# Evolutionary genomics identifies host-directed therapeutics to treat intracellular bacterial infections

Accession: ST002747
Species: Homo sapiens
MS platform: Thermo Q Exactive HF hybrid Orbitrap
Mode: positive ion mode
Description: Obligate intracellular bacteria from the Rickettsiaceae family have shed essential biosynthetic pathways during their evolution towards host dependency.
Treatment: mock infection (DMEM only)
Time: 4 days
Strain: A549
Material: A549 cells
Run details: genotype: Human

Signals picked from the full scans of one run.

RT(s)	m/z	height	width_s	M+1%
495	175.1077	2.0e6	3	8
495	305.0695	8.4e5	3	9
495	389.2143	6.5e5	3	17
495	318.1659	4.3e5	8	-
495	217.5874	3.0e5	3	-
495	177.0692	3.0e5	6	-
495	340.1480	2.5e5	3	-
496	332.1216	1.0e6	3	12
496	579.2958	4.5e5	4	35
496	133.0801	4.1e5	4	-
496	329.2183	3.2e5	5	-
496	206.1022	3.0e5	5	-
496	148.0426	2.6e5	7	-
496	203.1138	2.5e5	3	-
496	196.1799	2.5e5	11	-
496	310.1396	2.2e6	3	15
496	100.0757	1.8e6	2	-
496	269.1607	1.6e6	4	-
496	195.0798	1.2e6	3	7
496	292.1267	7.6e5	3	10
496	515.2187	7.4e5	4	27
496	84.0444	3.9e5	5	-
496	291.0822	3.7e5	3	-
496	384.1499	3.6e5	3	-
496	555.3614	3.4e5	4	22
496	382.2444	3.1e5	3	23
496	195.0742	3.1e5	3	-
496	351.0689	3.1e5	3	-
496	290.1822	3.1e5	3	-
496	314.1382	3.0e5	2	-
496	313.0642	2.6e5	3	-
496	603.8097	2.4e5	4	47
496	174.0893	2.3e5	3	-
497	373.2807	4.6e5	3	29
497	330.1395	3.7e5	3	-
497	291.0948	3.3e5	3	-
497	209.1032	3.0e5	4	-
498	270.1447	2.6e6	6	12
498	244.1291	7.0e5	3	-
498	262.1284	6.0e5	3	14
498	298.0037	2.7e5	4	-
498	269.1116	1.1e6	4	18
498	279.6860	9.7e5	4	32
498	278.1168	9.6e5	3	10
498	590.2906	9.0e5	3	25
498	130.0611	3.0e5	3	-
498	120.0717	2.5e5	4	-
498	214.0993	4.4e5	4	-
499	156.0929	1.5e6	3	7
499	342.1658	7.5e5	8	16
499	316.2342	7.5e5	3	15
499	112.0869	5.6e5	4	-
499	330.1657	3.3e5	3	-
499	391.2366	3.1e5	4	23
499	136.0618	2.9e5	25	-
499	343.1975	2.6e5	6	-
499	74.0964	1.0e6	2	-
499	430.3022	9.9e5	4	23
499	345.1878	5.2e5	3	17
500	223.0746	4.0e5	4	-
500	400.2188	4.1e5	3	-
500	608.3513	2.7e6	4	69
500	311.1235	1.5e6	5	16
500	183.0739	5.2e5	4	-
500	401.2869	3.5e5	4	-
500	255.0949	2.7e5	3	-
500	401.2026	2.6e5	5	20
500	296.1239	2.5e5	3	-
500	276.1553	2.5e5	5	-
500	657.2345	2.3e5	7	-
500	90.9767	2.3e5	5	-
501	64.0159	1.5e6	5	-
501	297.1079	5.0e5	3	16
501	371.1923	4.9e5	4	18
501	157.1699	4.9e5	5	-
501	84.0808	1.1e6	2	8
501	214.1010	3.8e5	8	-
501	77.0390	2.8e5	8	-
502	304.1614	2.3e5	4	-
502	100.0757	2.0e6	7	-
502	156.9637	9.7e5	14	-
502	373.2556	6.8e5	4	20
502	232.1654	6.7e5	7	-
502	333.1055	4.4e5	4	14
502	223.0121	3.4e5	4	-
503	162.0219	2.2e6	4	5
503	84.0808	1.5e6	2	5
503	639.3281	1.5e6	3	36
503	265.1215	1.2e6	3	10
503	300.1917	8.3e5	2	14
503	204.0437	7.7e5	3	-
503	362.1379	7.6e5	3	15
503	601.3343	6.8e5	7	36
503	120.0032	6.1e5	5	-
503	227.1001	4.8e5	2	-
503	129.1022	4.6e5	3	-
503	274.1509	4.6e5	3	-
503	368.2292	4.5e5	3	-
503	863.9597	3.3e5	4	117
503	328.1153	2.8e5	3	-
503	303.1661	2.7e5	5	-
503	419.2246	2.4e5	2	-
503	288.1553	2.3e5	3	-
503	290.9380	2.3e5	8	-
503	201.0303	1.1e6	2	7
503	383.1900	4.0e5	2	-
503	648.3495	2.4e5	3	38
504	93.0738	2.6e6	6	-
504	246.1559	1.4e6	4	8
504	456.3180	1.1e6	5	27
504	269.1121	5.8e5	3	-
504	393.2496	4.0e5	4	25
504	250.0855	2.7e5	3	-
504	562.1908	2.6e5	3	-
505	257.1733	6.7e5	4	29
505	214.0800	5.1e5	26	-
505	101.5312	8.5e5	4	-
505	459.1822	3.3e5	3	-
505	401.1765	2.8e6	3	17
505	789.2745	2.2e6	3	31
505	222.0971	1.5e6	3	9
505	401.2143	8.9e5	3	17
505	138.0549	6.2e5	3	-
505	101.5333	5.9e5	4	-
505	302.1362	4.4e5	3	-
505	186.0760	3.8e5	3	-
505	144.0655	3.5e5	5	-
505	540.1063	2.6e5	4	-
505	427.2659	2.5e5	5	-
506	204.0866	1.1e6	3	-
506	757.7046	9.7e5	3	122
506	366.1393	6.9e5	3	20
506	258.1100	5.4e5	3	-
506	651.2693	3.7e5	3	35
506	629.2873	2.5e5	2	-
506	316.2344	2.4e5	3	-
506	268.1266	2.6e6	3	11
506	262.1761	4.9e5	4	13
506	96.0444	2.7e5	5	-
506	125.0709	2.7e5	13	-
506	124.0869	2.5e5	4	-
506	264.1012	2.4e5	3	-
507	114.0913	6.2e5	14	-
507	214.1011	3.9e5	5	-
507	87.0917	3.4e5	4	-
507	93.0739	2.0e6	3	-
507	162.0760	7.4e5	4	-
507	365.1051	6.5e5	3	13
507	340.1978	3.3e5	4	19
507	459.9608	2.5e5	3	62
507	314.0843	2.3e5	3	-
508	317.1818	2.2e6	3	13
508	252.1440	5.5e5	4	-
508	387.2713	4.3e5	5	-
508	241.6578	4.0e5	5	34
508	339.1638	3.1e5	3	-
508	359.2401	2.8e5	4	-
508	74.0964	1.2e6	10	-
508	64.0159	1.6e6	7	-
508	310.1395	1.3e6	3	16
508	332.1214	1.2e6	3	15
508	265.0893	6.3e5	3	10
508	198.1765	2.8e5	77	-
508	196.1591	2.3e5	11	-
509	341.1818	4.0e5	14	-
509	416.2864	3.9e5	5	-
509	316.1503	2.5e5	3	-
509	191.1025	1.8e6	3	9
509	213.0844	1.0e6	3	-
509	274.1395	4.2e5	4	17
510	267.0950	8.1e5	3	10
510	178.9456	3.8e5	14	-
510	136.0481	5.2e5	7	-
510	385.2556	4.3e5	8	-
510	90.9766	3.8e5	7	-
510	226.9512	2.4e5	5	-
511	632.3128	4.0e5	5	97
511	287.2440	1.5e6	4	15
511	474.2670	4.8e5	4	22
512	375.2388	1.1e6	3	27
512	373.2080	8.0e5	3	21
512	102.1277	6.7e5	47	9
512	838.1318	2.3e5	3	57
512	157.0769	2.6e6	2	-
512	93.0738	2.4e6	19	-
512	218.0673	1.7e6	3	5
512	188.0351	1.4e6	3	-
512	225.0845	7.9e5	5	8
512	244.1291	7.6e5	6	11
512	413.1457	3.1e5	3	-
512	745.4130	2.5e5	3	-
513	212.0593	1.9e6	3	5
513	173.0922	1.7e6	6	-
513	287.1171	1.5e6	4	11
513	304.1614	1.2e6	3	11
513	391.1635	9.9e5	3	-
513	229.1182	3.4e5	8	-
513	191.0538	3.3e5	3	-
513	170.0785	2.9e5	3	-
513	361.1314	2.7e5	3	-
